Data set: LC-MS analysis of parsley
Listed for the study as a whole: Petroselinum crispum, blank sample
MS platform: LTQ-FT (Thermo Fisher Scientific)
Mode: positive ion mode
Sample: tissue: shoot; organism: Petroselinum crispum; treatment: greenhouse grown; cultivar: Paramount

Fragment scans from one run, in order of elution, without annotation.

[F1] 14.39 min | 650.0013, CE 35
298.236 <248>, 363.898 <142>, 459.942 <301>, 501.859 <286>, 514.360 <435>, 521.375 <398>, 575.179 <293>, 578.389 <620>, 605.348 <339>, 606.132 <375>, 613.327 <999>, 631.076 <279>, 633.224 <233>

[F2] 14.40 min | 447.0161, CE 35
151.998 <500>, 153.159 <128>, 199.139 <138>, 249.027 <290>, 271.160 <161>, 295.276 <98>, 315.170 <105>, 328.103 <117>, 329.204 <95>, 346.823 <98>, 349.185 <142>, 352.325 <102>, 354.971 <684>, 367.292 <110>, 371.873 <142>, 381.858 <370>, 385.051 <253>, 411.049 <166>, 413.946 <105>, 418.403 <131>, 428.521 <561>, 429.203 <999>

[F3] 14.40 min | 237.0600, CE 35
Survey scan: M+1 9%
81.018 <65>, 96.988 <178>, 109.016 <447>, 130.015 <44>, 142.007 <91>, 150.099 <132>, 154.017 <97>, 164.129 <170>, 166.117 <78>, 167.151 <48>, 176.044 <60>, 182.089 <46>, 192.090 <999>, 194.097 <116>, 202.059 <127>, 210.011 <211>, 220.087 <299>, 220.971 <156>

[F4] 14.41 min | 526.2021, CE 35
288.172 <166>, 321.218 <472>, 322.194 <675>, 350.087 <122>, 351.096 <205>, 354.205 <131>, 355.104 <294>, 361.014 <217>, 364.199 <446>, 365.330 <113>, 378.713 <676>, 384.236 <194>, 390.398 <130>, 391.910 <115>, 397.129 <999>, 408.928 <150>, 421.952 <311>, 434.127 <191>, 461.960 <147>, 464.068 <461>, 489.984 <339>, 507.934 <888>

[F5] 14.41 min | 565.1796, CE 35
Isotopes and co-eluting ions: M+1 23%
308.169 <137>, 328.858 <130>, 332.106 <94>, 343.206 <182>, 361.024 <865>, 362.231 <227>, 373.139 <247>, 389.109 <83>, 403.364 <125>, 417.118 <252>, 419.119 <148>, 433.301 <120>, 435.894 <135>, 443.167 <135>, 450.334 <111>, 467.055 <324>, 475.122 <114>, 503.060 <127>, 521.355 <181>, 533.435 <88>, 546.152 <109>, 547.056 <999>

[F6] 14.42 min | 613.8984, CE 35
355.074 <626>, 356.082 <73>, 361.870 <66>, 409.381 <85>, 410.172 <52>, 451.095 <35>, 484.168 <999>, 485.226 <163>, 508.483 <39>, 538.201 <33>, 595.185 <98>, 596.251 <128>

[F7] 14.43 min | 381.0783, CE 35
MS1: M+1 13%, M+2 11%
200.938 <403>, 216.141 <82>, 219.078 <406>, 232.985 <137>, 234.005 <138>, 251.091 <999>, 252.092 <127>, 290.971 <111>, 293.157 <39>, 319.080 <271>, 336.994 <65>, 344.667 <35>, 362.211 <83>, 363.074 <271>

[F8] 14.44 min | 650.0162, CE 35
250.161 <138>, 267.245 <156>, 307.247 <233>, 322.979 <207>, 327.179 <164>, 380.968 <80>, 397.139 <140>, 412.037 <166>, 469.080 <106>, 481.693 <114>, 587.913 <98>, 630.889 <999>, 631.998 <191>, 637.558 <123>

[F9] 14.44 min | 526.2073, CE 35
257.143 <136>, 264.770 <317>, 301.906 <110>, 319.987 <80>, 321.936 <646>, 347.283 <211>, 349.942 <131>, 354.773 <783>, 361.095 <213>, 375.864 <74>, 379.103 <449>, 380.147 <148>, 392.169 <177>, 396.995 <197>, 419.823 <222>, 428.196 <116>, 440.146 <103>, 447.889 <78>, 478.266 <80>, 482.034 <95>, 508.138 <999>, 517.669 <204>

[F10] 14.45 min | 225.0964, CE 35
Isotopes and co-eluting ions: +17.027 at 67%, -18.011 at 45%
104.914 <121>, 121.115 <49>, 127.110 <41>, 147.067 <92>, 152.880 <36>, 162.875 <48>, 165.027 <69>, 169.003 <46>, 180.024 <65>, 180.992 <70>, 182.942 <61>, 183.970 <64>, 189.101 <129>, 189.922 <106>, 193.850 <81>, 197.130 <103>, 207.012 <999>, 208.048 <135>, 209.103 <126>

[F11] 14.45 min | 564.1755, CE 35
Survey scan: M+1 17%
222.912 <282>, 259.211 <102>, 341.058 <283>, 346.190 <124>, 359.070 <167>, 360.034 <220>, 361.004 <999>, 362.441 <90>, 373.140 <284>, 388.974 <328>, 403.025 <210>, 419.506 <292>, 431.002 <220>, 433.108 <290>, 436.407 <160>, 450.223 <111>, 454.001 <135>, 456.291 <109>, 473.041 <90>, 529.476 <169>, 532.585 <151>, 546.817 <397>

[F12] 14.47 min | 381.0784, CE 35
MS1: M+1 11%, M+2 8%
201.066 <572>, 215.982 <71>, 218.983 <549>, 232.932 <266>, 233.956 <36>, 250.981 <999>, 252.077 <102>, 260.819 <47>, 265.064 <35>, 290.959 <205>, 316.822 <44>, 319.103 <249>, 345.004 <91>, 349.252 <36>, 362.268 <119>, 363.149 <267>

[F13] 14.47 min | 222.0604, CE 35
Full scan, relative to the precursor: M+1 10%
114.063 <92>, 170.038 <107>, 177.051 <42>, 187.944 <999>, 195.042 <86>, 206.938 <90>

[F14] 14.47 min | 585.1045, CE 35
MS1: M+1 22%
174.055 <292>, 233.146 <218>, 284.083 <235>, 336.334 <220>, 376.347 <209>, 381.305 <656>, 382.014 <932>, 393.072 <625>, 394.157 <520>, 409.874 <212>, 416.125 <305>, 424.036 <539>, 439.962 <394>, 451.996 <610>, 456.238 <679>, 457.165 <296>, 481.733 <245>, 489.296 <245>, 494.284 <513>, 497.872 <328>, 505.695 <305>, 568.023 <999>

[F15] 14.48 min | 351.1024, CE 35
138.993 <421>, 187.188 <115>, 188.164 <479>, 189.183 <138>, 199.217 <192>, 232.824 <144>, 237.018 <114>, 244.851 <126>, 260.988 <642>, 263.065 <133>, 270.317 <98>, 286.832 <312>, 288.680 <268>, 291.064 <410>, 305.006 <999>, 306.974 <101>, 309.195 <154>, 315.119 <435>, 323.135 <316>, 333.029 <376>, 333.926 <232>, 336.217 <169>

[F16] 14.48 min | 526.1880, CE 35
258.199 <92>, 278.165 <125>, 286.183 <100>, 300.205 <474>, 322.310 <953>, 333.962 <236>, 346.095 <206>, 350.067 <133>, 362.247 <101>, 364.213 <138>, 379.209 <364>, 379.968 <108>, 392.142 <183>, 396.998 <999>, 421.280 <155>, 451.208 <526>, 482.286 <94>, 490.126 <88>, 494.423 <96>, 495.821 <97>, 498.783 <200>, 508.216 <347>

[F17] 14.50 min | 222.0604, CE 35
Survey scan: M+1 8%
113.990 <70>, 169.985 <93>, 187.028 <251>, 187.893 <999>, 195.101 <76>, 204.869 <202>, 205.761 <172>, 207.021 <94>

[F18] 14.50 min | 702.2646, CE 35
492.117 <504>, 496.963 <281>, 504.273 <370>, 507.722 <442>, 533.949 <431>, 535.115 <421>, 538.681 <308>, 552.027 <295>, 562.058 <641>, 579.570 <350>, 580.280 <999>, 684.043 <715>

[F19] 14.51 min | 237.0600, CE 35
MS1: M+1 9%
84.023 <36>, 108.975 <340>, 122.078 <37>, 129.971 <89>, 141.975 <51>, 147.927 <39>, 149.912 <98>, 164.114 <176>, 166.014 <41>, 166.882 <62>, 176.019 <38>, 181.212 <41>, 182.205 <33>, 192.021 <999>, 194.081 <112>, 201.257 <30>, 202.106 <102>, 208.119 <32>, 210.009 <247>, 220.165 <389>, 221.000 <136>

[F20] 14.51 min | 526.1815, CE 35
191.220 <161>, 220.003 <194>, 262.023 <142>, 320.949 <115>, 322.021 <999>, 333.040 <138>, 354.918 <106>, 378.018 <148>, 379.186 <834>, 391.015 <174>, 392.105 <377>, 394.184 <142>, 396.995 <898>, 409.058 <219>, 421.776 <497>, 426.510 <209>, 436.139 <213>, 490.216 <313>, 490.852 <200>, 494.836 <156>, 507.567 <131>, 508.246 <418>

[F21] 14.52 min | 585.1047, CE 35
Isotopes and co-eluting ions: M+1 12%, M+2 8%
211.940 <237>, 214.887 <205>, 302.084 <223>, 363.004 <164>, 366.205 <205>, 375.951 <163>, 376.950 <195>, 381.155 <636>, 382.181 <999>, 405.800 <234>, 409.982 <243>, 424.125 <380>, 452.326 <749>, 456.748 <195>, 483.682 <318>, 511.125 <205>, 522.278 <307>, 524.552 <245>, 549.111 <221>, 558.649 <173>, 567.453 <253>, 568.142 <541>

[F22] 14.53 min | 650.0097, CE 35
218.795 <412>, 325.016 <635>, 350.964 <466>, 418.348 <254>, 476.473 <295>, 503.240 <999>, 521.060 <542>, 587.702 <803>, 606.529 <279>, 613.333 <171>, 614.274 <615>, 631.451 <478>

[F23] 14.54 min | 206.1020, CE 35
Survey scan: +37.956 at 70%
84.018 <81>, 101.987 <31>, 141.876 <35>, 145.961 <98>, 160.045 <229>, 170.018 <287>, 178.133 <42>, 184.168 <70>, 188.000 <999>

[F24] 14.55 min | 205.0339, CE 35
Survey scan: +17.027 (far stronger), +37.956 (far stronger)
99.032 <76>, 113.024 <45>, 113.987 <41>, 118.984 <35>, 120.953 <224>, 121.935 <37>, 126.971 <146>, 134.061 <427>, 135.042 <130>, 143.080 <146>, 145.096 <99>, 146.019 <108>, 147.120 <64>, 148.925 <228>, 157.019 <72>, 159.085 <244>, 161.055 <42>, 163.091 <222>, 169.055 <122>, 177.011 <746>, 186.999 <999>, 195.919 <72>

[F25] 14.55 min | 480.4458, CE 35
178.968 <80>, 200.780 <79>, 282.130 <70>, 300.202 <120>, 303.210 <75>, 305.110 <282>, 309.212 <161>, 318.104 <461>, 333.207 <219>, 333.955 <97>, 345.949 <497>, 347.826 <199>, 375.151 <110>, 382.262 <88>, 393.296 <79>, 405.010 <77>, 414.287 <170>, 435.096 <131>, 444.122 <98>, 451.889 <71>, 462.058 <999>, 463.236 <112>

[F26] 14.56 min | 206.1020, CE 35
83.962 <67>, 102.028 <38>, 141.970 <53>, 146.014 <106>, 159.980 <255>, 169.974 <244>, 177.992 <50>, 184.151 <97>, 187.977 <999>, 189.059 <45>

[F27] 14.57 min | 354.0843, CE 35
132.919 <230>, 150.083 <999>, 155.904 <108>, 171.070 <108>, 175.087 <77>, 176.171 <77>, 192.086 <171>, 194.183 <347>, 258.000 <82>, 264.261 <141>, 267.146 <55>, 273.226 <162>, 283.197 <183>, 300.983 <58>, 310.168 <59>, 311.234 <69>, 312.371 <138>, 313.119 <216>, 326.178 <561>, 331.026 <207>, 336.108 <982>, 339.141 <116>

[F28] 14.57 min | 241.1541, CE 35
83.955 <223>, 98.015 <31>, 128.092 <316>, 144.080 <162>, 168.065 <41>, 196.035 <999>, 213.207 <58>, 223.026 <41>

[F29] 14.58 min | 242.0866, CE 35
83.994 <230>, 85.075 <32>, 98.014 <42>, 127.977 <299>, 129.004 <31>, 144.058 <160>, 157.982 <31>, 167.958 <47>, 196.026 <999>, 197.099 <142>, 213.097 <54>

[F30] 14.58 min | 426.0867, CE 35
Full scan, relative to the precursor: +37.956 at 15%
148.149 <48>, 165.999 <36>, 232.803 <64>, 261.215 <46>, 261.932 <40>, 264.166 <77>, 269.101 <39>, 275.887 <35>, 291.840 <30>, 296.993 <72>, 322.069 <51>, 323.771 <33>, 336.225 <57>, 343.032 <56>, 362.069 <35>, 365.961 <47>, 376.870 <43>, 382.270 <103>, 389.838 <47>, 407.095 <38>, 408.116 <999>

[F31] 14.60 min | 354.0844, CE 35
118.009 <39>, 133.105 <79>, 150.039 <999>, 155.943 <99>, 186.874 <63>, 192.144 <81>, 194.087 <189>, 200.931 <85>, 207.068 <44>, 221.185 <49>, 252.074 <39>, 255.887 <43>, 273.201 <87>, 276.092 <30>, 292.262 <35>, 308.158 <44>, 323.729 <45>, 326.350 <249>, 336.096 <433>, 336.834 <45>, 345.133 <33>

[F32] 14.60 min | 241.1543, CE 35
84.022 <206>, 98.047 <39>, 128.022 <308>, 144.072 <168>, 167.961 <41>, 196.036 <999>, 213.218 <46>, 223.103 <64>

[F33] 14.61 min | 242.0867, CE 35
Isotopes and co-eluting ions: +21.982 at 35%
84.001 <223>, 97.972 <38>, 127.989 <293>, 144.103 <154>, 168.067 <41>, 196.026 <999>, 197.106 <162>, 213.142 <55>

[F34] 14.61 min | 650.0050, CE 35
307.298 <714>, 360.037 <615>, 444.343 <881>, 459.032 <576>, 466.225 <455>, 519.828 <454>, 557.360 <617>, 560.132 <534>, 602.855 <516>, 632.247 <999>

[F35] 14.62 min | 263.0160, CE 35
84.107 <44>, 92.937 <36>, 129.957 <54>, 146.904 <65>, 173.071 <53>, 177.108 <51>, 187.060 <35>, 194.933 <30>, 199.922 <75>, 205.919 <90>, 216.073 <30>, 217.038 <462>, 219.137 <53>, 228.178 <138>, 235.065 <53>, 244.999 <999>, 246.015 <341>, 247.154 <63>

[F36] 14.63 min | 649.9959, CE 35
346.407 <498>, 361.890 <352>, 365.059 <250>, 412.912 <271>, 472.784 <385>, 487.406 <212>, 502.151 <191>, 514.982 <191>, 521.183 <999>, 589.633 <552>, 605.972 <654>, 632.292 <435>

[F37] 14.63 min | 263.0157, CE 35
130.175 <31>, 134.160 <32>, 147.111 <68>, 151.061 <42>, 173.104 <38>, 190.867 <35>, 203.215 <34>, 206.210 <35>, 216.886 <508>, 227.052 <173>, 227.955 <302>, 244.037 <213>, 245.052 <999>, 246.000 <398>

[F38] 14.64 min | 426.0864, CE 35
146.154 <60>, 149.855 <32>, 221.999 <38>, 235.261 <62>, 261.056 <75>, 264.125 <366>, 277.893 <33>, 279.241 <76>, 292.069 <166>, 297.212 <80>, 305.972 <120>, 330.108 <31>, 334.137 <94>, 338.353 <55>, 407.680 <362>, 408.289 <999>

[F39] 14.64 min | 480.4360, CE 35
196.838 <120>, 226.913 <92>, 279.180 <100>, 289.083 <146>, 300.235 <391>, 305.059 <370>, 308.069 <96>, 318.078 <729>, 330.251 <80>, 333.203 <383>, 345.674 <219>, 350.991 <229>, 365.237 <226>, 368.151 <219>, 384.175 <115>, 388.041 <291>, 414.293 <156>, 444.166 <208>, 452.263 <102>, 461.463 <296>, 462.204 <999>, 463.241 <252>

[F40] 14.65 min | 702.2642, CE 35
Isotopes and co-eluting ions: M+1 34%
404.270 <139>, 481.215 <183>, 492.084 <999>, 497.689 <535>, 510.343 <221>, 512.299 <354>, 520.380 <347>, 531.237 <479>, 570.266 <251>, 573.196 <288>, 580.337 <303>, 584.058 <155>, 603.719 <473>, 666.305 <667>

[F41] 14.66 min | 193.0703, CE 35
128.989 <79>, 147.016 <999>, 148.136 <38>, 149.042 <43>, 150.997 <32>, 156.887 <559>, 161.194 <41>, 162.852 <33>, 164.006 <45>, 164.901 <134>, 175.051 <236>, 176.040 <48>

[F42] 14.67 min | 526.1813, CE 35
303.046 <127>, 307.197 <283>, 319.972 <334>, 321.332 <378>, 322.155 <529>, 332.245 <201>, 337.144 <123>, 347.073 <476>, 354.160 <184>, 364.146 <124>, 365.206 <224>, 379.741 <411>, 390.178 <145>, 392.003 <136>, 397.290 <999>, 409.171 <189>, 414.747 <271>, 422.320 <167>, 428.142 <162>, 429.380 <154>, 437.146 <124>, 508.293 <652>

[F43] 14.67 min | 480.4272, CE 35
147.989 <205>, 179.033 <140>, 276.996 <205>, 300.172 <229>, 306.213 <449>, 307.023 <306>, 314.986 <128>, 318.158 <979>, 331.083 <183>, 340.819 <172>, 346.025 <210>, 348.191 <453>, 351.198 <548>, 359.020 <131>, 378.256 <126>, 393.153 <123>, 419.967 <389>, 436.312 <171>, 437.028 <174>, 444.534 <140>, 462.029 <999>, 463.183 <144>

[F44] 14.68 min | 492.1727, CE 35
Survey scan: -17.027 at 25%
148.186 <41>, 150.060 <999>, 312.162 <100>, 313.150 <34>, 340.964 <34>, 359.411 <33>, 363.183 <44>, 386.984 <46>, 390.418 <37>, 393.941 <46>, 416.375 <43>, 474.228 <126>

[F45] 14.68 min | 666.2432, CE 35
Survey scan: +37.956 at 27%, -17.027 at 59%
238.112 <35>, 291.116 <82>, 325.344 <46>, 366.841 <56>, 419.023 <81>, 442.187 <35>, 458.741 <85>, 462.254 <52>, 472.055 <69>, 486.157 <40>, 497.823 <40>, 501.323 <45>, 503.272 <42>, 526.217 <68>, 533.381 <69>, 542.992 <84>, 544.138 <136>, 554.789 <33>, 557.866 <53>, 629.745 <87>, 631.039 <33>, 648.948 <999>

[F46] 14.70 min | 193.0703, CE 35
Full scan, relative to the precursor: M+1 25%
129.007 <72>, 132.951 <34>, 138.958 <69>, 146.884 <999>, 147.844 <35>, 156.879 <697>, 163.065 <62>, 165.094 <111>, 175.102 <228>, 176.031 <77>

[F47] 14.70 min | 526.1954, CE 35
234.043 <310>, 293.975 <498>, 300.315 <332>, 304.232 <344>, 321.153 <498>, 322.291 <312>, 334.200 <645>, 349.973 <347>, 355.189 <587>, 361.216 <271>, 363.839 <422>, 365.380 <269>, 379.293 <743>, 381.066 <250>, 391.285 <453>, 392.049 <731>, 393.891 <209>, 397.018 <736>, 433.990 <265>, 464.188 <219>, 482.016 <175>, 508.059 <999>

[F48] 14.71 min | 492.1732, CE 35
150.064 <999>, 151.075 <36>, 330.214 <47>, 345.413 <37>, 379.013 <37>, 395.756 <47>, 447.964 <38>, 474.112 <98>

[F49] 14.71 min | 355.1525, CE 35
149.903 <187>, 151.114 <127>, 188.063 <140>, 192.967 <277>, 206.104 <187>, 216.202 <168>, 221.105 <93>, 233.991 <151>, 236.982 <140>, 238.784 <68>, 266.995 <239>, 274.196 <193>, 293.156 <75>, 297.123 <60>, 299.151 <116>, 310.729 <120>, 313.153 <75>, 317.312 <56>, 319.095 <77>, 326.662 <161>, 327.361 <172>, 337.055 <999>

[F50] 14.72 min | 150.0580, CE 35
103.930 <327>, 132.894 <999>

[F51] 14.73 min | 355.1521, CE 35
130.103 <51>, 149.844 <168>, 150.993 <152>, 191.857 <61>, 192.957 <65>, 216.169 <58>, 221.228 <56>, 223.145 <51>, 234.047 <83>, 259.091 <90>, 264.853 <141>, 274.115 <261>, 290.719 <54>, 293.206 <158>, 301.218 <56>, 309.148 <458>, 313.020 <162>, 313.911 <66>, 319.068 <306>, 327.244 <84>, 331.332 <117>, 337.074 <999>

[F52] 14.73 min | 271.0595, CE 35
90.945 <40>, 119.006 <78>, 121.026 <48>, 145.011 <93>, 152.905 <732>, 154.069 <30>, 183.080 <34>, 203.002 <274>, 224.015 <39>, 225.018 <89>, 229.054 <142>, 229.969 <47>, 243.018 <101>, 252.066 <999>, 253.001 <344>

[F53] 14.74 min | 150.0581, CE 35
103.872 <317>, 133.039 <999>

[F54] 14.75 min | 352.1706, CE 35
148.163 <52>, 161.876 <37>, 174.033 <74>, 204.916 <51>, 220.086 <111>, 228.215 <91>, 237.232 <168>, 244.154 <70>, 246.031 <50>, 257.936 <41>, 275.217 <77>, 282.041 <50>, 287.177 <78>, 288.191 <145>, 290.022 <136>, 302.247 <54>, 308.280 <56>, 311.271 <159>, 322.228 <73>, 325.180 <46>, 334.099 <999>, 338.045 <360>

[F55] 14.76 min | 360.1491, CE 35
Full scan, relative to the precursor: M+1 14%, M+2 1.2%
127.058 <38>, 162.952 <64>, 180.000 <64>, 198.060 <55>, 258.828 <47>, 288.920 <133>, 307.159 <51>, 324.146 <139>, 324.913 <999>, 341.685 <113>, 342.722 <855>

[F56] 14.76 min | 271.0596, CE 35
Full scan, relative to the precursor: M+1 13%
118.993 <55>, 144.993 <77>, 152.951 <610>, 153.985 <37>, 185.074 <36>, 203.045 <184>, 224.119 <36>, 225.013 <141>, 229.125 <159>, 230.080 <70>, 243.117 <61>, 252.054 <999>, 253.115 <346>, 262.142 <31>

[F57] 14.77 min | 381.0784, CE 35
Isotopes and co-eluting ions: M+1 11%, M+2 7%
199.972 <106>, 200.912 <580>, 201.956 <999>, 218.878 <343>, 220.087 <889>, 233.018 <127>, 235.089 <96>, 250.788 <172>, 253.205 <590>, 265.785 <195>, 291.326 <117>, 292.110 <299>, 300.073 <111>, 307.140 <158>, 308.928 <121>, 319.074 <118>, 320.095 <832>, 336.089 <119>, 346.001 <414>, 347.227 <101>, 363.362 <155>, 364.111 <447>

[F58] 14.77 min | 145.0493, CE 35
98.919 <226>, 126.905 <999>

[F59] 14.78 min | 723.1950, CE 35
277.267 <511>, 381.301 <561>, 430.943 <384>, 519.176 <999>, 589.370 <198>, 593.096 <393>, 619.192 <584>, 693.376 <562>, 706.223 <490>

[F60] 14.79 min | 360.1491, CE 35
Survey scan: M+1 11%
162.890 <76>, 179.995 <62>, 198.117 <53>, 276.886 <44>, 288.991 <170>, 306.339 <52>, 306.952 <73>, 324.014 <195>, 324.881 <999>, 342.206 <208>, 342.874 <737>
